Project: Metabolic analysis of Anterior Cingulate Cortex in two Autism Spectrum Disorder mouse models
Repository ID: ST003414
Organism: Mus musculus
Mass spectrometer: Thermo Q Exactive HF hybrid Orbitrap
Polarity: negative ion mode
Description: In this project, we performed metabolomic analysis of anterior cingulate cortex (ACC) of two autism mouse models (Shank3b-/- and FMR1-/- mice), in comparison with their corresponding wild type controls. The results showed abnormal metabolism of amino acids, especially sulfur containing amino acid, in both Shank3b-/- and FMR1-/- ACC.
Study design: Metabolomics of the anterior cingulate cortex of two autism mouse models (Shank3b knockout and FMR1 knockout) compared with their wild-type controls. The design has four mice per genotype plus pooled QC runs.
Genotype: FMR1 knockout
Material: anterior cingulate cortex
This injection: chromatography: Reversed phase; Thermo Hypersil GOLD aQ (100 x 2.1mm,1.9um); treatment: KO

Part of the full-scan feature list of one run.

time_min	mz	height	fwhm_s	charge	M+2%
14.63	717.4258	1.3e6	5	-	-
14.63	698.4760	6.7e5	5	-	-
14.64	522.2208	1.2e6	7	-	-
14.64	357.1696	1.2e6	11	-	-
14.64	723.4687	1.0e6	6	-	-
14.64	625.1503	9.6e5	4	-	-
14.64	455.2109	6.8e5	7	-	-
14.66	449.2193	9.3e5	11	-	-
14.66	156.6098	7.4e5	4	-	-
14.66	231.2122	6.8e5	5	-	-
14.66	101.1347	5.4e5	7	-	-
14.67	481.1915	6.6e5	5	-	-
14.67	191.0716	6.4e5	10	-	-
14.68	478.2142	1.0e6	11	-	-
14.68	379.1598	8.6e5	2	-	-
14.68	568.3266	7.4e5	5	-	-
14.69	418.2321	8.6e5	7	-	-
14.69	592.3270	6.7e5	4	-	-
14.69	699.4178	6.3e5	4	-	-
14.69	700.4183	5.1e5	2	-	-
14.71	645.4407	1.2e6	4	1	-
14.71	384.2615	1.1e6	3	-	-
14.71	559.4739	9.2e5	3	-	-
14.71	414.1870	8.0e5	3	-	-
14.71	827.6465	7.1e5	3	-	-
14.71	405.2118	7.1e5	4	-	-
14.71	399.1703	6.8e5	4	-	-
14.71	455.1949	6.4e5	3	-	-
14.71	498.1534	5.0e5	4	-	-
14.71	435.2042	4.9e5	4	-	-
14.71	108.9966	8.9e5	26	-	-
14.71	567.4631	7.6e5	3	-	-
14.71	841.5813	5.3e5	10	-	-
14.71	578.3476	4.3e5	8	-	-
14.71	403.1959	3.6e5	3	-	-
14.71	182.9791	3.3e5	3	-	-
14.71	437.2385	2.3e5	4	-	-
14.71	228.2057	2.0e5	8	-	-
14.73	349.2240	5.8e5	10	-	-
14.73	638.3684	4.0e5	3	-	-
14.73	291.2342	3.4e5	3	-	-
14.73	101.9341	3.3e5	10	-	-
14.73	398.2296	3.2e5	8	-	-
14.73	115.8986	3.2e5	11	-	-
14.73	167.0193	2.3e5	8	-	-
14.73	176.0595	1.9e5	8	-	-
14.73	193.0158	1.6e5	4	-	-
14.73	181.0352	1.5e5	8	-	-
14.74	437.2919	1.1e6	5	-	-
14.74	652.3844	7.1e5	5	-	-
14.74	589.4336	4.5e5	4	-	-
14.74	740.4390	3.0e5	4	-	-
14.74	592.3633	2.9e5	7	-	-
14.74	726.4228	2.9e5	5	-	-
14.74	348.2464	2.0e5	6	-	-
14.76	840.5781	9.1e5	10	-	-
14.76	774.5688	4.8e5	7	-	-
14.76	438.2692	3.7e5	4	-	-
14.76	639.2247	3.6e5	4	-	-
14.76	301.2384	1.5e5	6	-	-
14.76	272.2323	1.5e5	4	-	-
14.78	608.3584	9.9e5	7	1	-
14.78	355.3222	9.4e5	6	-	-
14.78	557.3370	9.3e5	6	1	-
14.78	594.3426	9.1e5	8	1	-
14.78	338.2704	4.4e5	5	-	-
14.78	790.5617	4.3e5	8	-	-
14.78	115.9229	3.0e5	5	-	-
14.78	163.0402	3.0e5	8	-	-
14.78	373.2584	2.7e5	4	-	-
14.78	882.5879	2.7e5	7	-	-
14.78	564.3322	2.6e5	4	-	-
14.78	323.2600	2.2e5	4	-	-
14.78	832.5724	2.0e5	6	-	-
14.78	223.0192	2.0e5	7	-	-
14.78	148.0283	1.7e5	4	-	-
14.78	550.3162	1.6e5	4	-	-
14.78	869.6047	1.6e5	6	-	-
14.79	138.5873	1.1e6	6	-	-
14.79	626.2783	9.3e5	7	1	-
14.79	824.5832	8.7e5	5	1	-
14.79	530.3024	8.6e5	6	1	39
14.79	636.3512	8.2e5	6	1	-
14.79	762.5673	7.8e5	4	-	-
14.79	554.1176	7.2e5	5	1	-
14.79	601.3642	6.6e5	4	-	-
14.79	494.3265	5.9e5	7	-	-
14.79	131.0140	5.3e5	8	-	-
14.79	138.5907	5.0e5	6	-	-
14.79	161.9360	4.9e5	8	-	-
14.79	559.3047	4.8e5	6	-	-
14.79	435.2739	4.6e5	4	-	-
14.79	904.5704	4.5e5	4	-	-
14.79	353.2162	4.4e5	5	-	-
14.79	645.3904	4.2e5	5	-	-
14.79	491.2401	4.2e5	5	-	-
14.79	233.0437	4.1e5	6	-	-
14.79	429.1751	3.7e5	4	-	-
14.79	556.3272	3.5e5	4	-	-
14.79	138.8382	3.3e5	5	-	-
14.79	436.2565	3.2e5	5	-	-
14.79	313.2213	3.2e5	4	-	-
14.79	731.3103	3.0e5	4	-	-
14.79	153.0160	2.9e5	10	-	-
14.79	152.9963	2.7e5	7	-	-
14.79	177.0559	2.7e5	8	-	-
14.79	411.2553	2.6e5	5	-	-
14.79	420.2439	2.6e5	4	-	-
14.79	114.9344	2.6e5	8	-	-
14.79	174.0246	2.2e5	7	-	-
14.79	604.3305	2.2e5	5	-	-
14.79	275.0578	2.1e5	4	-	-
14.79	177.0166	2.1e5	5	-	-
14.79	176.0203	2.1e5	7	-	-
14.79	277.0509	2.1e5	6	-	-
14.79	376.2365	1.9e5	5	-	-
14.79	162.0439	1.9e5	7	-	-
14.79	374.2406	1.7e5	7	-	-
14.79	101.9245	1.6e5	4	-	-
14.79	468.2505	1.5e5	4	-	-
14.81	435.1342	8.3e5	5	1	-
14.81	158.9393	7.5e5	10	-	-
14.81	444.2438	7.0e5	8	-	-
14.81	204.9428	6.5e5	9	-	-
14.81	306.0460	6.0e5	8	-	-
14.81	445.2408	5.7e5	8	1	-
14.81	973.6293	5.5e5	4	-	-
14.81	200.8594	5.2e5	9	-	-
14.81	387.1479	4.8e5	4	-	-
14.81	488.2513	4.8e5	6	-	-
14.81	536.3008	4.5e5	5	-	-
14.81	276.0540	4.3e5	6	-	-
14.81	431.1551	4.2e5	7	-	-
14.81	664.4215	4.1e5	7	-	-
14.81	421.1366	3.4e5	4	-	-
14.81	489.2476	3.4e5	5	-	-
14.81	397.2371	3.4e5	9	-	-
14.81	487.2549	3.2e5	5	-	-
14.81	260.0459	3.2e5	8	-	-
14.81	203.9464	3.0e5	7	-	-
14.81	443.2477	3.0e5	5	-	-
14.81	419.2447	2.9e5	6	-	-
14.81	146.0252	2.9e5	10	-	-
14.81	375.2362	2.8e5	7	-	-
14.81	231.0508	2.7e5	6	-	-
14.81	151.0202	2.6e5	8	-	-
14.81	377.2328	2.2e5	7	-	-
14.81	430.1590	2.2e5	6	-	-
14.81	149.0246	2.1e5	6	-	-
14.81	217.8544	2.0e5	7	-	-
14.81	463.2518	1.9e5	5	-	-
14.81	196.0265	1.8e5	6	-	-
14.81	618.3433	1.8e5	4	-	-
14.81	287.2226	1.7e5	7	-	-
14.81	304.0530	1.7e5	4	-	-
14.81	243.9585	1.7e5	5	-	-
14.81	229.9432	1.7e5	5	-	-
14.81	500.2791	1.5e5	6	-	-
14.81	465.3083	1.3e5	6	-	-
14.81	128.9502	1.2e5	3	-	-
14.82	358.2970	7.2e5	5	-	-
14.82	298.2758	4.6e5	4	-	-
14.82	282.2528	4.5e5	4	-	-
14.82	130.0176	4.0e5	8	-	-
14.82	634.3735	3.7e5	8	-	-
14.82	585.3063	3.2e5	3	-	-
14.82	366.3024	3.1e5	3	-	-
14.82	115.9439	2.8e5	7	-	-
14.82	791.5667	2.5e5	9	1	-
14.82	325.2753	2.5e5	6	-	-
14.82	197.0229	1.9e5	7	-	-
14.82	712.4416	1.8e5	7	-	-
14.82	145.0297	1.8e5	8	-	-
14.82	143.9255	1.8e5	6	-	-
14.82	150.0239	1.8e5	7	-	-
14.84	352.2864	5.3e5	4	-	-
14.84	121.0299	3.4e5	10	-	-
14.84	678.3995	3.0e5	3	-	-
14.84	244.9549	2.5e5	6	-	-
14.84	760.5145	2.2e5	8	-	-
14.84	917.4794	2.1e5	7	-	-
14.84	576.3313	1.7e5	6	-	-
14.84	118.9271	1.5e5	8	-	-
14.85	305.1481	9.0e5	3	-	-
14.85	269.2486	5.1e5	4	-	-
14.85	710.4270	4.7e5	4	-	-
14.85	680.4149	4.0e5	4	-	-
14.85	786.5317	3.5e5	9	-	-
14.85	602.3480	3.4e5	3	-	-
14.85	632.3589	3.4e5	4	-	-
14.85	433.2593	2.8e5	7	-	-
14.85	222.0233	2.5e5	9	-	-
14.85	946.4958	2.4e5	7	-	-
14.85	171.1395	2.1e5	8	-	-
14.85	800.5827	9.1e5	4	1	-
14.85	642.4683	6.3e5	6	-	-
14.85	930.5003	5.5e5	10	-	-
14.85	1013.8001	5.4e5	6	-	-
14.85	951.4705	3.8e5	11	-	-
14.85	141.9290	3.8e5	10	-	-
